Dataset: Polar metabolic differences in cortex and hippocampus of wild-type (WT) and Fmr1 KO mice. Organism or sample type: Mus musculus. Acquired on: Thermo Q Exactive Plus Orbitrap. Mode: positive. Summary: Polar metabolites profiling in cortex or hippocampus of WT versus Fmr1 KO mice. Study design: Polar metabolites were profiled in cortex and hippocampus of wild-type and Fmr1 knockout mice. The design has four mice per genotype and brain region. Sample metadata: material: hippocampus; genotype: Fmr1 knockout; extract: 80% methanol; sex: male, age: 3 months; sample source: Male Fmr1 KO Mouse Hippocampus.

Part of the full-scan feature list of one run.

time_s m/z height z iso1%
503 230.096 6.5e5 - -
504 133.074 1.6e7 - -
504 148.080 1.1e7 - -
504 132.093 2.7e6 - -
504 147.069 1.4e6 - -
504 130.045 1.1e6 - -
506 130.069 6.7e5 - -
507 84.045 5.1e7 - -
507 118.086 4.2e6 - -
507 128.018 2.6e6 - -
507 83.061 1.8e6 - -
507 169.058 7.5e5 - -
508 104.071 4.3e6 - -
508 130.045 1.7e6 - -
508 131.047 1.0e6 - -
508 146.165 7.2e5 - -
510 86.060 3.5e6 - -
511 147.076 2.7e8 1 0
511 130.050 2.5e8 1 5
511 84.045 5.5e7 1 5
511 148.080 1.6e7 1 2
511 101.071 6.1e6 1 6
511 156.077 3.7e6 - -
511 148.073 2.2e6 - -
511 261.144 1.2e6 - -
511 133.061 6.8e5 - -
513 118.086 4.4e6 - -
513 148.060 4.1e6 - -
513 146.092 3.2e6 1 18
513 113.108 1.5e6 - -
513 123.055 1.5e6 - -
513 171.076 9.4e5 - -
513 522.120 8.9e5 - -
513 85.029 6.0e5 - -
514 126.022 9.6e7 1 2
514 104.071 5.6e7 1 8
514 251.036 4.3e6 1 4
514 108.012 1.9e6 - -
514 98.985 8.7e5 - -
514 501.066 8.5e5 - -
514 127.021 7.6e5 - -
514 190.071 7.5e5 - -
514 376.050 6.0e5 - -
516 87.044 2.7e7 - -
516 88.076 2.4e6 - -
518 134.045 3.3e6 - -
518 184.064 9.8e5 - -
518 202.071 6.0e5 - -
520 86.060 3.8e7 - -
520 128.018 4.2e6 - -
520 102.055 3.2e6 - -
523 104.074 1.1e6 - -
523 86.097 8.3e5 - -
524 227.114 5.7e6 1 10
525 104.071 1.5e8 1 0
525 233.059 7.1e5 - -
527 148.060 7.7e7 - -
527 86.061 5.4e7 1 0
527 308.091 5.1e7 1 11
527 105.074 7.1e6 1 10
527 156.077 6.3e6 - -
527 110.072 2.2e6 - -
527 184.065 1.9e6 - -
527 179.048 1.7e6 - -
527 80.050 9.5e5 - -
527 250.093 6.3e5 - -
528 87.044 6.3e7 1 0
528 399.144 8.1e6 1 16
528 157.080 4.4e6 - -
528 88.048 3.0e6 - -
528 113.108 1.5e6 - -
528 155.154 1.2e6 - -
528 104.107 9.2e5 - -
531 184.080 1.9e6 - -
532 104.071 1.2e8 - -
532 216.063 3.8e6 1 7
532 125.000 1.6e6 - -
532 330.073 8.4e5 - -
534 367.139 4.4e6 1 12
534 184.082 2.2e6 - -
534 116.034 1.9e6 - -
534 86.097 1.3e6 - -
534 561.082 6.3e5 - -
535 114.066 1.6e6 - -
537 184.073 3.1e8 1 5
537 178.123 1.6e6 1 12
537 185.071 1.1e6 - -
537 148.054 1.0e6 - -
537 198.053 6.3e5 - -
538 262.050 4.8e6 1 5
538 560.079 3.5e6 - -
538 148.066 6.8e5 - -
538 206.055 6.2e5 - -
541 148.060 1.3e8 1 6
541 130.050 5.7e7 - -
541 156.077 2.4e7 - -
541 176.055 1.9e7 1 7
541 102.055 1.0e7 1 5
541 158.045 1.0e7 1 7
541 147.076 9.8e6 - -
541 106.050 1.4e6 - -
542 84.045 3.0e7 - -
542 134.045 2.3e7 1 5
542 88.040 6.4e6 1 3
542 116.034 2.5e6 1 8
542 198.037 1.3e6 - -
544 110.072 7.7e6 1 6
544 118.061 3.0e6 - -
544 74.024 1.1e6 - -
545 241.129 1.1e7 1 13
545 428.036 6.8e6 1 11
545 159.076 3.6e6 1 7
545 176.103 3.3e6 1 9
545 223.119 1.8e6 1 14
547 157.080 2.5e6 - -
547 162.076 8.1e5 - -
548 147.076 8.1e6 - -
551 489.114 3.4e6 1 17
554 212.043 6.9e5 - -
555 276.119 8.3e6 1 12
555 325.043 7.7e5 - -
555 608.089 5.9e5 1 25
557 232.129 4.5e6 1 10
557 275.052 1.9e6 1 8
557 204.087 6.4e5 - -
559 118.086 6.0e6 1 6
559 126.103 2.3e6 1 7
561 147.076 1.1e7 - -
561 109.076 1.2e6 - -
565 132.077 6.5e7 1 4
565 130.050 1.1e7 - -
565 258.110 3.0e6 - -
565 162.112 1.7e6 - -
565 90.055 1.3e6 - -
573 137.046 1.8e6 1 6
574 349.054 1.6e6 1 12
574 283.045 9.5e5 - -
575 142.026 6.7e6 1 3
583 233.149 1.5e6 1 11
586 144.982 1.2e6 - -
590 104.107 4.1e6 - -
590 233.113 1.0e6 - -
591 223.075 1.1e6 1 11
591 324.059 9.3e5 - -
596 74.097 4.0e6 1 5
597 447.067 6.7e5 1 14
599 260.197 1.1e6 1 14
600 104.107 6.9e7 - -
600 710.077 1.7e6 - -
601 709.791 1.4e6 - -
601 710.220 1.3e6 - -
603 508.003 1.7e6 1 11
604 104.107 9.6e7 - -
604 710.364 7.0e5 - -
604 205.155 6.2e5 - -
606 203.052 2.6e6 1 8
607 621.193 8.4e5 2 80
607 103.062 5.9e5 - -
609 212.095 1.1e7 1 8
609 405.009 1.2e6 1 11
609 621.318 1.1e6 - -
610 104.107 1.1e8 1 0
610 157.079 1.6e6 - -
610 621.444 1.1e6 - -
611 105.111 6.3e6 1 2
611 621.569 8.9e5 - -
613 327.080 4.0e6 - -
613 709.934 1.9e6 - -
614 343.053 1.1e6 1 13
616 365.069 6.7e5 1 20
617 132.077 1.2e7 - -
617 258.110 8.5e5 - -
620 364.065 6.1e6 - -
621 152.057 1.7e6 - -
624 148.060 9.5e6 1 5
624 350.155 7.3e6 1 13
624 175.144 8.4e5 - -
624 287.087 6.5e5 1 15
626 305.098 1.6e7 1 12
626 631.170 1.3e6 1 24
629 366.150 1.6e6 1 14
630 242.642 6.4e5 - -
632 277.103 1.8e6 - -
634 118.086 5.1e6 - -
637 133.080 9.2e5 - -
637 258.110 6.6e5 - -
639 203.150 1.7e6 1 8
643 261.037 1.5e6 - -
652 132.077 6.4e6 - -
652 613.159 4.3e6 1 25
652 307.083 1.7e6 2 26
653 118.086 5.1e6 - -
667 444.031 2.5e6 1 12
671 884.841 6.0e5 - -
672 988.585 1.7e6 - -
672 988.761 1.4e6 - -
672 322.992 9.3e5 1 8
674 933.998 9.9e5 - -
674 988.349 6.0e5 - -
675 988.702 1.9e6 - -
675 933.553 9.9e5 3 174
677 132.077 3.3e6 - -
677 933.775 1.6e6 - -
677 933.720 1.5e6 1 7
677 884.735 8.8e5 - -
678 988.644 2.0e6 - -
678 988.526 1.7e6 1 6
678 884.630 9.1e5 1 14
678 988.408 8.4e5 1 9
678 884.577 7.5e5 - -
680 933.831 1.5e6 1 13
680 988.467 1.3e6 - -
680 988.879 1.1e6 - -
680 933.609 1.1e6 - -
680 934.053 8.4e5 - -
680 988.938 7.8e5 - -
680 884.683 7.7e5 - -
680 884.788 7.7e5 - -
680 215.016 7.1e5 - -
681 989.055 6.1e5 - -
683 189.160 7.3e6 1 9
683 988.820 1.2e6 - -
683 884.893 6.0e5 - -
684 132.077 4.3e6 - -
684 933.664 1.3e6 - -
684 464.081 1.2e6 1 19
684 933.942 1.1e6 - -
686 118.086 3.5e6 - -
687 157.079 1.0e6 - -
690 739.899 6.6e5 - -
691 739.832 9.1e5 - -
691 693.561 6.9e5 - -
691 821.961 6.5e5 - -
693 739.732 9.4e5 - -
693 716.096 9.0e5 - -
693 765.413 8.0e5 - -
693 792.712 7.3e5 - -
693 739.966 7.2e5 - -
693 765.309 7.0e5 - -
693 716.031 7.0e5 - -
693 672.727 6.9e5 - -
693 739.799 6.4e5 - -
693 821.886 6.2e5 - -
694 693.593 8.7e5 - -
694 693.687 8.6e5 - -
694 715.999 8.1e5 - -
694 693.655 7.3e5 - -
694 672.636 6.9e5 - -
694 765.273 6.2e5 - -
696 739.866 8.3e5 - -
696 716.064 7.1e5 - -
696 693.624 6.8e5 - -
696 739.765 6.4e5 - -
697 715.935 7.0e5 - -
697 765.343 6.6e5 - -
697 693.718 6.6e5 - -
699 792.605 6.0e5 - -
704 341.003 9.3e5 - -
706 161.128 5.0e6 - -
712 118.086 3.8e6 - -
713 161.128 6.8e6 1 8
713 144.102 3.9e6 1 8
741 157.170 7.5e5 1 11
742 147.113 1.6e6 - -
748 147.113 6.1e6 - -
758 246.181 4.3e6 1 12
758 322.077 8.6e5 1 15
758 933.830 6.0e5 - -
760 147.113 1.3e7 1 7
760 130.086 8.6e6 1 7
760 84.081 4.1e6 1 7
761 169.095 8.1e5 - -
763 171.149 3.7e6 - -
766 123.055 2.3e6 - -
786 137.071 1.2e6 - -
792 176.116 6.2e5 - -
793 175.119 4.0e7 1 7
795 158.092 6.7e5 - -
799 171.149 3.9e6 - -
809 113.108 2.3e6 - -
815 113.108 2.3e6 - -
839 88.076 3.8e6 - -
856 171.149 3.7e6 - -
856 123.055 2.3e6 - -
859 113.108 2.2e6 - -
866 119.086 8.4e5 - -
868 123.055 2.3e6 - -
869 171.149 3.7e6 - -
872 74.097 4.1e6 - -
890 123.055 2.3e6 - -
891 119.086 8.1e5 - -
894 88.076 3.9e6 - -
897 171.149 3.9e6 - -
898 113.108 2.1e6 - -
901 123.055 2.5e6 - -
906 119.086 8.6e5 - -
909 74.097 4.0e6 - -
909 171.149 3.9e6 - -
922 74.097 4.3e6 - -
922 88.076 4.0e6 - -
923 123.055 2.5e6 - -
923 119.086 8.4e5 - -
926 171.149 3.9e6 - -
934 88.076 4.1e6 - -
936 74.097 4.4e6 - -
938 171.149 3.9e6 - -
967 171.149 3.9e6 - -
970 119.086 9.0e5 - -
980 88.076 4.1e6 - -
980 171.149 4.0e6 - -
